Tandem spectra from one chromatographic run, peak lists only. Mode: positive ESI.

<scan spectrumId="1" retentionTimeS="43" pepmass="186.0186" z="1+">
<Mz>167.0124 146.0598 144.0658 143.9967 126.0915 125.9861 123.0803 104.0455 102.9703 95.0852 88.0218 85.0649 84.9598 59.0609</Mz>
<rel_int>6 7 5 30 5 23 5 22 16 5 5 6 100 5</rel_int>
</scan>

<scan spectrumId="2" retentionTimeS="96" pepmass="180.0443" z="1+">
<Mz>140.0682 139.9823 121.0651 116.0019 113.9638 106.0366 105.0336 98.9843 97.9914 73.0287 56.9653</Mz>
<rel_int>19 4 2 9 4 8 100 4 19 4 24</rel_int>
</scan>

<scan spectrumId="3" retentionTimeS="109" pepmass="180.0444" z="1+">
<Mz>140.0682 139.9820 139.0181 116.0020 113.9634 106.0369 105.0335 98.9844 97.9914 74.0966 73.0288 56.9653</Mz>
<rel_int>30 7 2 13 2 5 100 8 29 2 2 42</rel_int>
</scan>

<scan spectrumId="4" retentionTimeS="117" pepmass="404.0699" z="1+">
<Mz>371.0704 363.0414 353.0592 335.0488 323.0543 208.0406 181.9861 173.9826 72.0966</Mz>
<rel_int>32 59 36 10 100 9 6 7 6</rel_int>
</scan>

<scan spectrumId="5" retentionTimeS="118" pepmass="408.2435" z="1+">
<Mz>323.0546 280.0944 279.0905 204.0445 156.0114 131.1625 130.1590</Mz>
<rel_int>4 2 24 13 3 9 100</rel_int>
</scan>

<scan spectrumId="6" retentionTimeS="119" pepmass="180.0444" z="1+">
<Mz>140.0681 139.9821 139.0177 116.0019 115.0466 113.9637 106.0366 105.0335 98.9841 97.9913 73.0288 56.9653</Mz>
<rel_int>37 6 5 11 2 4 9 100 9 23 5 46</rel_int>
</scan>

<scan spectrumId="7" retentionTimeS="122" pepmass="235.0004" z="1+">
<Mz>195.0877 193.9737 190.1259 170.9716 170.9578 152.9467 138.0660 101.0598 76.0398</Mz>
<rel_int>100 5 20 3 13 13 13 3 4</rel_int>
</scan>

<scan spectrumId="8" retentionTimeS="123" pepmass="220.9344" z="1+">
<Mz>204.0871 180.0649 178.1231 172.1154 157.9738 139.9633 129.9785 116.0529 111.9683 106.0366 105.0335 89.0421 57.0703 55.0548</Mz>
<rel_int>31 15 4 18 20 15 4 16 20 11 100 7 4 7</rel_int>
</scan>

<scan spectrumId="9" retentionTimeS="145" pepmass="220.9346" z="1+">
<Mz>204.0882 180.9899 180.0656 178.1231 172.1154 157.9735 139.9635 128.1431 116.0533 111.9682 106.0366 105.0335 57.0704 55.0548</Mz>
<rel_int>23 6 16 6 14 14 7 4 12 7 5 100 5 6</rel_int>
</scan>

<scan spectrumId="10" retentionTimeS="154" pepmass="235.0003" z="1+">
<Mz>195.0876 193.9738 190.1260 170.9577 166.8231 152.9472 138.0663 116.1259 76.0398 57.0704</Mz>
<rel_int>100 19 24 17 3 19 11 3 3 3</rel_int>
</scan>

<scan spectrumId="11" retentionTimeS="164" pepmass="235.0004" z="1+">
<Mz>195.0875 193.9740 190.1262 170.9579 152.9472 138.0658 109.9584 107.9597 91.0537 84.0559 77.9224 54.0073</Mz>
<rel_int>100 18 26 19 22 4 3 3 3 3 3 3</rel_int>
</scan>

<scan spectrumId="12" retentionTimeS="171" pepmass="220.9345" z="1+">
<Mz>204.0876 180.9901 180.0652 178.1229 172.1154 157.9738 139.9636 129.9794 116.0531 111.9685 106.0368 105.0336 57.0704 55.0547</Mz>
<rel_int>15 4 7 4 6 11 7 4 4 7 6 100 5 3</rel_int>
</scan>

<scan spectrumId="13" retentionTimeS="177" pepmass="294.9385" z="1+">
<Mz>251.1846 226.9541 212.9797 194.0318 158.9644 149.0231 108.1345 90.9767 83.0217 80.9476 76.8979 59.0497 50.0044</Mz>
<rel_int>7 8 7 6 33 11 6 69 100 6 6 23 5</rel_int>
</scan>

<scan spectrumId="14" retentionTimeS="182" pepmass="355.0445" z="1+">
<Mz>355.0451 311.0800 245.1033 218.0232 156.0769 156.0114 108.0444 92.0496</Mz>
<rel_int>5 100 8 5 28 25 8 2</rel_int>
</scan>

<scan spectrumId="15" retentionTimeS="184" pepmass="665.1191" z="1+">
<Mz>650.7121 614.8421 468.5159 434.0053 428.8271 377.2384 356.0477 355.0451 355.0020 311.0808 297.3440</Mz>
<rel_int>2 3 2 2 2 3 10 100 4 14 2</rel_int>
</scan>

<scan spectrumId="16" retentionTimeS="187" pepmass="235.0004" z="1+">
<Mz>223.2789 195.0875 194.1151 193.9739 192.1016 190.1257 170.9584 152.9475 138.0660 108.8568 101.0595 57.0703</Mz>
<rel_int>3 100 4 23 4 39 25 26 5 4 7 4</rel_int>
</scan>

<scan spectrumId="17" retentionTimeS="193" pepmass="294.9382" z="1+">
<Mz>263.9797 211.9743 193.9730 158.9644 149.0234 90.9766 83.0217 73.0777 64.9537</Mz>
<rel_int>6 5 7 24 20 51 100 5 4</rel_int>
</scan>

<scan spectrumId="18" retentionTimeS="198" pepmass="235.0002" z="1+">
<Mz>195.0876 193.9737 193.1318 190.1258 170.9577 152.9465 138.0653 101.0596 91.9249 76.0394 57.0705</Mz>
<rel_int>100 22 3 44 20 24 4 4 3 6 3</rel_int>
</scan>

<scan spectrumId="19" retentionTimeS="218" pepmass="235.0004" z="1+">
<Mz>195.0874 193.9734 190.1261 170.9577 158.1579 152.9472 138.0661 113.0599 101.0598 76.0393 64.0589</Mz>
<rel_int>100 13 26 15 3 17 7 3 3 3 2</rel_int>
</scan>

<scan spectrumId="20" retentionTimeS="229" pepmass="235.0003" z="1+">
<Mz>199.1158 195.0874 193.9739 190.1259 170.9576 152.9467 138.0660 109.9585 91.0540 86.1035 76.0397</Mz>
<rel_int>3 100 11 23 12 13 6 4 3 2 3</rel_int>
</scan>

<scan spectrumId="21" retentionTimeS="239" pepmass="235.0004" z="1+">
<Mz>229.9968 195.0876 194.0802 193.9736 192.9763 190.1262 170.9577 152.9469 138.0663 121.9962 109.9584 101.0596 76.0400 57.0704</Mz>
<rel_int>3 100 4 16 4 23 14 15 7 4 3 13 5 4</rel_int>
</scan>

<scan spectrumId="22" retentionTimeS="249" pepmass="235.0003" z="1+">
<Mz>195.0876 194.9750 194.1155 193.9741 190.1261 170.9579 152.9474 138.0663 101.0601 76.0393 71.9221</Mz>
<rel_int>100 3 3 11 23 10 6 19 4 2 2</rel_int>
</scan>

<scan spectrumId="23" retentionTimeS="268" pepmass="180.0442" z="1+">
<Mz>140.0682 139.9877 139.0177 138.0637 138.0540 120.0443 120.0147 116.0020 113.9638 106.0367 105.0335 98.9842 97.9914 56.9652</Mz>
<rel_int>41 12 21 5 4 9 5 14 5 11 100 45 48 57</rel_int>
</scan>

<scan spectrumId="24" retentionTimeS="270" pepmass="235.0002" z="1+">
<Mz>195.0877 193.9734 190.1259 170.9585 152.9472 138.0662 76.0395 57.0702</Mz>
<rel_int>100 7 14 3 2 11 3 2</rel_int>
</scan>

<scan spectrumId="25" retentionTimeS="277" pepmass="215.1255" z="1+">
<Mz>171.1492 165.8969 158.1535 135.0029 134.9634 60.0679</Mz>
<rel_int>100 10 17 60 10 8</rel_int>
</scan>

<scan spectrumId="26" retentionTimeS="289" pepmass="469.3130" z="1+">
<Mz>469.3135 259.1149 105.0010 88.0760</Mz>
<rel_int>100 31 5 6</rel_int>
</scan>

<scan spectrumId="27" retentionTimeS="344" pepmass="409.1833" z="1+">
<Mz>409.1833 388.8096 367.6978 347.1274 216.8394 211.7856 204.0883 189.9715 173.1188 172.1154 116.0528 89.0421 59.9908 57.0703</Mz>
<rel_int>26 3 3 4 3 3 21 3 15 100 60 4 4 25</rel_int>
</scan>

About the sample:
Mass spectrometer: Q Exactive
Study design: Rat plasma and urine were profiled by untargeted LC-MS/MS to study gut microbiome metabolites that are cleared by renal organic anion transporters. The runs include plasma and urine samples from rats, blanks, standard mixes, resuspension solvent and wash runs.
Run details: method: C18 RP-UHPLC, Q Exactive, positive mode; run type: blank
